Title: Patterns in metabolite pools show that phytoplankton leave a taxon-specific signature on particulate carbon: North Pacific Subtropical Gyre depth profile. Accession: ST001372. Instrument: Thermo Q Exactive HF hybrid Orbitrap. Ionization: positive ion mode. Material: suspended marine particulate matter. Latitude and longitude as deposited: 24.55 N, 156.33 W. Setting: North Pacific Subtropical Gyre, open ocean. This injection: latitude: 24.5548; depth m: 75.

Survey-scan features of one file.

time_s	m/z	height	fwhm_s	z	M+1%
582	200.008	7.6e4	395	-	-
584	321.131	1.6e5	4	1	17
584	194.022	1.2e5	405	-	-
584	337.105	6.4e4	4	-	-
584	313.235	4.8e4	3	-	-
584	156.991	3.7e5	3	-	-
584	149.060	7.4e4	4	-	-
585	95.050	1.1e5	2	-	-
586	304.285	5.8e4	4	-	-
587	98.985	1.3e5	35	-	-
587	267.172	1.5e5	3	1	20
587	140.011	1.0e5	286	-	-
587	293.211	8.1e4	3	1	25
587	95.050	1.8e5	3	-	-
587	127.039	1.6e5	2	-	-
587	315.196	5.3e4	3	-	-
587	295.191	5.0e4	4	-	-
588	433.259	6.7e4	2	1	25
588	136.062	6.6e5	2	1	4
588	141.047	1.7e5	2	-	-
589	156.991	3.7e5	4	-	-
589	308.280	6.0e4	3	-	-
589	313.235	5.7e4	3	-	-
589	291.253	5.6e4	3	-	-
591	156.991	3.7e5	4	-	-
592	289.180	6.5e4	3	-	-
592	204.139	5.4e4	5	-	-
593	267.172	1.1e5	3	-	-
594	95.050	1.8e5	9	-	-
594	200.201	1.4e5	3	1	16
594	188.564	1.0e5	6	-	-
595	211.170	4.5e4	12	-	-
596	94.546	1.4e5	29	-	-
597	156.991	3.9e5	6	-	-
597	173.030	1.3e5	410	-	-
598	295.191	1.6e5	2	1	18
598	372.275	8.6e4	2	1	25
598	277.180	6.5e4	3	-	-
598	216.096	5.0e4	41	-	-
599	133.033	4.8e4	13	-	-
